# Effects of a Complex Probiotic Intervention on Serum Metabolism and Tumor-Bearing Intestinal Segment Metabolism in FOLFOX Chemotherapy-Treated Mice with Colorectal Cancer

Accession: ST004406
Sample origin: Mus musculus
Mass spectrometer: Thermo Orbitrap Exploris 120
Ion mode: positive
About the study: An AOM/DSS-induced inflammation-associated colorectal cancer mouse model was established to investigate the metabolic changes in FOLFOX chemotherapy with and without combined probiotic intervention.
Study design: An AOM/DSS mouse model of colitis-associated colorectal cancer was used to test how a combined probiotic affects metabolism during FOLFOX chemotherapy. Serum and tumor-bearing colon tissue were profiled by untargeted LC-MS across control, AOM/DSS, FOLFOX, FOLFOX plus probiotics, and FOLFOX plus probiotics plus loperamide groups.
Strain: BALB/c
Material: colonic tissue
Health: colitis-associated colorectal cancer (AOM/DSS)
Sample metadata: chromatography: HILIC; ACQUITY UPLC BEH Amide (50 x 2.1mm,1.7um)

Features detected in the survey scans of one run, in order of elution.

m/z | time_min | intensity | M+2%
184.045 | 1.77 | 1.5e5 | -
166.086 | 1.77 | 1.2e5 | -
512.308 | 1.78 | 8.2e5 | -
337.237 | 1.78 | 5.9e5 | -
560.309 | 1.78 | 4.7e5 | -
526.328 | 1.78 | 3.7e5 | -
206.077 | 1.78 | 3.2e5 | -
160.045 | 1.78 | 2.1e5 | -
971.680 | 1.79 | 1.8e6 | -
969.664 | 1.79 | 1.6e6 | -
957.664 | 1.79 | 1.3e6 | -
606.450 | 1.79 | 8.5e5 | -
548.321 | 1.79 | 7.8e5 | -
342.263 | 1.79 | 6.0e5 | -
831.693 | 1.79 | 5.0e5 | -
167.055 | 1.79 | 1.3e5 | -
1001.691 | 1.80 | 2.0e6 | -
953.634 | 1.80 | 1.5e6 | -
951.615 | 1.80 | 1.2e6 | -
558.322 | 1.80 | 1.0e6 | -
106.632 | 1.80 | 1.0e6 | -
604.431 | 1.80 | 4.8e5 | -
602.416 | 1.80 | 3.6e5 | -
548.275 | 1.80 | 3.6e5 | -
482.402 | 1.80 | 2.7e5 | -
156.076 | 1.80 | 1.3e5 | -
600.400 | 1.82 | 1.2e6 | -
103.069 | 1.82 | 9.7e5 | -
546.305 | 1.82 | 9.2e5 | -
941.632 | 1.82 | 8.2e5 | -
510.391 | 1.82 | 7.4e5 | -
707.436 | 1.82 | 6.2e5 | -
524.249 | 1.82 | 3.9e5 | -
542.323 | 1.82 | 3.9e5 | -
149.071 | 1.82 | 2.3e5 | -
249.126 | 1.83 | 1.8e6 | -
199.001 | 1.83 | 9.1e5 | -
228.097 | 1.83 | 7.2e5 | -
606.484 | 1.83 | 6.3e5 | -
976.679 | 1.83 | 5.8e5 | -
